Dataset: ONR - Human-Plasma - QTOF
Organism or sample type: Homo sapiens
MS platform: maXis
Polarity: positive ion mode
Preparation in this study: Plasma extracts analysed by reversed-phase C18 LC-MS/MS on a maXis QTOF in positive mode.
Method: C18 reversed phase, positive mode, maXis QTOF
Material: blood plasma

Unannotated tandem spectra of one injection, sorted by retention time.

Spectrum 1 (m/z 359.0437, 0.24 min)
30-100%: [199.9912 269.0486 301.0386 359.0442]
10-30%: [132.0031 146.0192 204.0250 226.0074 255.0330 257.0487 270.0522 315.0533]
0-10%: [126.9749 134.0188 138.0533 160.0353 175.0457 189.0610 243.0335 271.0652 287.0564 302.0369]

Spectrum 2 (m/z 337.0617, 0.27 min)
30-100%: [132.0036 146.0188 203.0763 204.0245 279.0565 337.0622]
10-30%: [138.0529 175.0454 178.0089 221.0508 233.0507 261.0455]
0-10%: [160.0349 164.0295 182.0429 189.0615 205.0285 217.0564 221.0861 235.0660 247.0649 280.0554]

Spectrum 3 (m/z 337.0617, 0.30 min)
30-100%: [132.0034 178.0085 203.0759 204.0238 279.0564 337.0614]
10-30%: [138.0523 146.0188 175.0456 217.0553 221.0506 233.0505 261.0457]
0-10%: [160.0340 164.0279 169.0344 189.0613 221.0864 235.0647 247.0642 280.0572 317.0555]

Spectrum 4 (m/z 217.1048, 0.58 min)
30-100%: [217.1046]
10-30%: [95.0620 173.0389]
0-10%: [84.9589 102.0555 136.9333]

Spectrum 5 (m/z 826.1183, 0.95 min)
30-100%: [188.0708 622.0287]
10-30%: [205.0975 623.0319]
0-10%: [146.0603 189.0736 206.0986 227.0783 249.0618 624.0318]

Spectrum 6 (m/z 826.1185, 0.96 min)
30-100%: [188.0701 622.0281]
10-30%: [205.0971 623.0343]
0-10%: [146.0601 189.0747 540.0035]

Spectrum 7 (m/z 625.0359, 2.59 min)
30-100%: [622.0286]
10-30%: [540.0064 623.0308]
0-10%: [393.9710 455.9857 475.9938 477.9897 558.0169]

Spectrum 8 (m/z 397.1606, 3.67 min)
30-100%: [397.1600]
0-10%: [204.1469 361.1841 362.1863]

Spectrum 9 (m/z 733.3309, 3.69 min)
30-100%: [185.0553 187.0703 242.0771 445.2508 574.2942 645.3310]
10-30%: [120.0826 159.0746 175.0734 175.1212 203.0671 244.0916 260.0867 341.1092 359.1176 361.1386 389.1321 446.1528 561.1818 575.3014 646.3309 733.3284]

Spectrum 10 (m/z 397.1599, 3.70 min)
30-100%: [397.1607]
10-30%: [361.1837]
0-10%: [133.9731 232.1767]

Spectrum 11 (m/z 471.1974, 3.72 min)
30-100%: [471.1977]
10-30%: [435.2206]
0-10%: [108.0440 134.0583 156.0757 259.1224 299.1410 311.0848 318.0611 329.0982 353.0943 450.1184]

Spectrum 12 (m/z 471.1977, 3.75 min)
30-100%: [471.1973]
10-30%: [156.0786 311.0818 435.2155]
0-10%: [125.0047 127.0511 254.0992 312.1341 318.0605 329.0903 353.0931]

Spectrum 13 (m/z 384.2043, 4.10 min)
30-100%: [384.2056]
10-30%: [110.0610 177.1111 381.1917 381.6929]

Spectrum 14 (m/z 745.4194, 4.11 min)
30-100%: [745.4175]
0-10%: [732.9023]

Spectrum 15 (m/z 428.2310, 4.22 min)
30-100%: [428.2307]
10-30%: [425.7236]
0-10%: [144.0777 189.0455 425.2298]

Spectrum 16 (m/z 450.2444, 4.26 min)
30-100%: [450.2436]
10-30%: [447.2373]
0-10%: [124.0793 277.0944 447.7368]

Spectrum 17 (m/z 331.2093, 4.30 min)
30-100%: [255.1124 331.2085]
10-30%: [227.1164 256.1185]
0-10%: [163.0873 199.1212 210.0900 211.0905 212.0918 213.0990 226.0727 227.0816 228.1246 238.0860 240.0897 241.0962 266.0771 268.0927 273.1280 283.0859 283.1085 329.1921]

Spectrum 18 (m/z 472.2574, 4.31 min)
30-100%: [472.2567]
0-10%: [89.0608 133.0842 144.0783 166.0892 174.0725 177.1149 469.2421 469.7524 470.2492]

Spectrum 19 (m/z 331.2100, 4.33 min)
30-100%: [226.0733 241.0967 283.1078]
10-30%: [213.1026 229.0975 240.0894 255.1125]
0-10%: [163.0846 197.0708 198.0808 209.1093 210.0941 212.0975 225.0680 227.0784 227.1192 242.1011 256.1161 284.1113 301.1182 329.1896 331.2105]

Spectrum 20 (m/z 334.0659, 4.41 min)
30-100%: [241.0972 255.1132 283.1074]
10-30%: [212.1017 213.1011 226.0742 227.1181 240.0884 242.1015 256.1165 284.1115]
0-10%: [148.0750 162.0896 174.0922 187.0877 197.0767 198.0824 210.0913 214.1048 227.0779 228.1233 231.1122]

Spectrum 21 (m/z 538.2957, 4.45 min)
30-100%: [538.2961]
0-10%: [89.0586 133.0895 166.0912 188.1006 417.0945 535.2919 535.7881]

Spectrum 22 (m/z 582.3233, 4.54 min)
30-100%: [582.3258]
0-10%: [296.1180 522.2693 579.3131]

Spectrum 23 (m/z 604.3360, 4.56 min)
30-100%: [604.3359]
0-10%: [133.0881 177.1101 299.1368 415.1885 601.8424]

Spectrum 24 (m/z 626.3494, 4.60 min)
30-100%: [623.0321]
10-30%: [541.0101 624.0327 626.3492]
0-10%: [393.9757 415.9789 477.9883 478.9912 540.0110 542.0110 559.0187 622.0260]

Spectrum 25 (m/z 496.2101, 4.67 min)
30-100%: [243.1128 255.1139 285.1226 301.1176 303.1320]
10-30%: [136.0755 166.0865 194.0799 225.0780 226.0872 286.1280 302.1201 304.1397 493.3118]
0-10%: [152.0733 240.1024 242.1065 244.1123 257.1259 267.0911 354.2796 468.2112]

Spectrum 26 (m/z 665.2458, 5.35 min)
30-100%: [188.0707 205.0964 233.0916 315.0981 315.1349 425.1355 443.1432 467.2092 511.1972 512.2021 529.2073]
10-30%: [172.0755 291.0959 316.1025 316.1383 333.1106 341.1174 444.1460 483.1992 528.2051 530.2093 622.0328]

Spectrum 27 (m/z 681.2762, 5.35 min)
30-100%: [299.1395 429.1698]
10-30%: [285.1279 300.1440]
0-10%: [271.1400 301.1457 315.1360 347.0783 369.1478 383.1659 411.1578 430.1660 462.1580]

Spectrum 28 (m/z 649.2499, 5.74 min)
30-100%: [299.1393]
10-30%: [300.1437 326.1277]
0-10%: [282.1291 284.1194 285.1225 286.1317 301.1163 301.1459 315.0967 315.1369 325.1142 327.1324 371.1559 428.1562 429.1617 473.3254 647.3259 649.2418]

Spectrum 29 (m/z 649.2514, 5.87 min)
30-100%: [299.1389]
10-30%: [300.1450 326.1269]
0-10%: [187.0883 255.1138 282.1325 298.1311 301.1268 327.1326 411.1512 428.1552 429.1641 649.2505]

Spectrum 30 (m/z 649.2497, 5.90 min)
30-100%: [299.1392]
10-30%: [300.1434 326.1234]
0-10%: [239.1179 255.1141 255.1498 257.1199 267.1188 283.1104 286.1299 301.1187 327.1271 328.1365 411.1572 428.1557 429.1627 649.2510]

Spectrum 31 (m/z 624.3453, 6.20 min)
30-100%: [622.0290]
10-30%: [255.2112 540.0059]
0-10%: [256.2148 273.2216 393.9697 449.2520 455.9872 475.9956 477.9898 558.0171]

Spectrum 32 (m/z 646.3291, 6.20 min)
30-100%: [469.2934]
10-30%: [451.2804 470.2981 646.3250]
0-10%: [179.0706 199.0199 217.0300 452.2817 471.3020 511.3091]

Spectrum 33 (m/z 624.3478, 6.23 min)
30-100%: [622.0289]
10-30%: [540.0076]
0-10%: [393.9700 455.9884 475.9948 477.9896 558.0191]

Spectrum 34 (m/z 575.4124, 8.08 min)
30-100%: [575.4131]
0-10%: [343.2221 393.2037 515.2692]

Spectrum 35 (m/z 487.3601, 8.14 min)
30-100%: [319.1093 375.1727 487.3601]
10-30%: [263.0463 376.1746]
0-10%: [80.9492 133.1009 135.1164 264.0513 291.2326 319.2638 320.1104 329.2472 337.1198 377.1765 414.3443 431.2314 432.2366 451.2730 485.3232]

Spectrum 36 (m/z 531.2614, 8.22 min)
30-100%: [531.2623]
10-30%: [361.2330]
0-10%: [123.0435 145.1012 181.0792 362.2322 375.1680 473.3541]

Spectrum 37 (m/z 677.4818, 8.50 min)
30-100%: [677.4773]
0-10%: [119.0850]

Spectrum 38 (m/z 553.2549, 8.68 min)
30-100%: [550.6294 551.6317 553.2555]
0-10%: [80.9507 109.1016 123.0409 181.0852 275.1259 298.3451 419.1846 471.3692]

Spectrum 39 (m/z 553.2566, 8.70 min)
30-100%: [550.6292 551.6333 553.2569]
0-10%: [111.0828 179.1065 298.3482 361.2289 419.1823]

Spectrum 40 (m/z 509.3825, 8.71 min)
30-100%: [339.2510 509.3812]
10-30%: [340.2616]
0-10%: [163.1470 321.2365 507.2200 507.3061]

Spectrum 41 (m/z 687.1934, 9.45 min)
30-100%: [331.1023 343.1013 353.0862 651.2153 652.2166]
10-30%: [344.1057 354.0852 365.0830 591.1382 643.1876]
0-10%: [309.1244 311.1464 332.1075 549.1604 570.1641 592.1516 644.1924 645.1884 653.1451 653.2344 671.1462 685.1307]

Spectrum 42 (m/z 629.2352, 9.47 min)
30-100%: [331.1027 343.1031]
10-30%: [332.1058 344.1064]
0-10%: [181.0838 299.1127 333.1086 629.2336]

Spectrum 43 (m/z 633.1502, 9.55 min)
30-100%: [633.1483]
10-30%: [357.0674]
0-10%: [149.0449 223.0644 225.0599 281.0472 285.0098 287.0075 299.0599 300.0670 301.0651 331.1035 332.1067 343.0162 343.0998 344.1023 355.0695 356.0732 358.0673 359.0643 361.0278 373.0995]

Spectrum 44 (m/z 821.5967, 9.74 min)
30-100%: [821.5967]
0-10%: [357.1624 403.1903]

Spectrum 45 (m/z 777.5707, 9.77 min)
30-100%: [777.5701]
0-10%: [80.9519 223.0955 309.1363 329.1565 495.2981]

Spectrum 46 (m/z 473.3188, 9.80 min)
30-100%: [305.1284 361.1919]
10-30%: [249.0647 306.1328 362.1956 417.2563]
0-10%: [80.9495 82.9466 137.0531 184.8872 363.2012 418.2602 471.3278 471.3666 473.3131]

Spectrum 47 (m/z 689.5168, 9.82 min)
30-100%: [689.5139]
0-10%: [82.9434 209.0765 235.1348 393.1988 687.4601]

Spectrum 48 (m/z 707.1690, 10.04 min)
30-100%: [707.1665]
0-10%: [184.8897 223.0660 224.0629 225.0631 266.9988 269.0029 281.0479 283.0516 287.0093 299.0645 300.0640 301.0650 341.0170 355.0709 356.0701 357.0668 359.0285 360.0291 361.0244 373.0977 705.4927]

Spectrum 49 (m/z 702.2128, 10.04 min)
30-100%: [223.0642 285.0099 299.0616 355.0689 356.0709 359.0282 371.0996]
10-30%: [224.0629 225.0452 266.9994 281.0517 341.0171 357.0682 360.0297 372.0986 429.0883 445.1184]
0-10%: [149.0451 297.0814 300.0631 301.0586 430.0897]

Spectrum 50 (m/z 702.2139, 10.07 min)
30-100%: [223.0643 285.0098 299.0602 355.0698]
10-30%: [147.0664 266.9970 281.0492 297.0834 341.0206 356.0683 357.0661 359.0262 360.0315 371.1013 429.0869]
0-10%: [207.0299 225.0405 226.0435 286.0099 372.1067 430.0866 445.1184]

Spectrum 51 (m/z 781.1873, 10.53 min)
30-100%: [781.1873]
10-30%: [355.0710 356.0715 357.0694]
0-10%: [223.0640 224.0627 225.0591 281.0497 282.0540 285.0079 286.0076 287.0070 299.0651 300.0605 301.0605 358.0662 359.0271 360.0281 361.0289 371.0990 372.1057 373.0967]

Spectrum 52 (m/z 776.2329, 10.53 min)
30-100%: [223.0634 299.0639 355.0693 356.0716 359.0285 371.1026]
10-30%: [167.0565 225.0431 281.0520 285.0098 341.0178 357.0670 360.0290 361.0267 429.0891 430.0896]
0-10%: [73.0477 149.0441 266.9994 300.0624 373.0867 445.1158]

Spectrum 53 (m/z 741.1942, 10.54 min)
30-100%: [149.0447 281.0498 299.0617 300.0596 359.0277]
10-30%: [147.0650 167.0541 221.0842 225.0415 239.0964 267.0002 282.0551 326.9675 341.0160 344.9735 355.0700 360.0302 361.0272 415.0360 416.0403 429.0909 569.3041]

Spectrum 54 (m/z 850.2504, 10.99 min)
30-100%: [355.0698 356.0699]
10-30%: [223.0636 281.0502 285.0106 299.0628 341.0179 357.0711 359.0296 371.1003 372.1016 429.0896 430.0931]
0-10%: [73.0476 225.0442 297.0823 300.0623 360.0267 361.0304 373.0960 431.0829 445.1171]

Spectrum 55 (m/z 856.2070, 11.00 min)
30-100%: [357.0699 856.2055]
10-30%: [123.0402 223.0649 299.0594 355.0718 356.0677 358.0676 371.1052 373.1014]
0-10%: [149.0444 224.0683 268.9900 282.0555 283.0490 285.0091 300.0659 302.0630 341.0196 369.1896 372.0995 431.0927]

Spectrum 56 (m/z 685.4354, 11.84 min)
30-100%: [685.4354]
0-10%: [683.4333]

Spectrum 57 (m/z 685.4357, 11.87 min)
30-100%: [685.4355]

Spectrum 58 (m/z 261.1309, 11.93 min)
30-100%: [261.1301]
10-30%: [189.0931]
0-10%: [107.0496 164.1087 228.8914]

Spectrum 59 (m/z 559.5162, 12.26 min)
30-100%: [559.5173]
0-10%: [123.0425 124.0479 165.0523 175.0356 181.0494 181.0833 195.0983 197.0814 225.0791 237.1128 251.1204 253.1401 255.1255 283.1146 295.1563 329.1623 501.3708 557.2966 557.3453 557.4240 557.4960]

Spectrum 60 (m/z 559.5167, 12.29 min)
30-100%: [559.5165]
0-10%: [80.9488 123.0396 132.9884 137.0583 158.9601 181.0831 183.0598 193.0836 197.0806 211.0939 223.0912 237.1104 238.1102 240.9659 253.1373 255.1242 261.0739 295.1126 295.1549 557.3246 557.3953]

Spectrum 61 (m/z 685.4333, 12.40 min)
30-100%: [685.4335]
10-30%: [123.0414 209.0799 683.4339]
0-10%: [137.0567 164.0834 165.0518 179.0665 181.0804 197.0787 197.1168 237.1107 251.0932 255.1179 267.1194 269.1343 281.0969 329.1553 425.2146 427.2422 683.3306 683.6434]

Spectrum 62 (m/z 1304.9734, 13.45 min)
30-100%: [701.9593 703.9614]
10-30%: [683.9474 702.9706 711.9563 1304.9662]
0-10%: [622.0327 685.9457 704.9611 712.9566 713.9593]
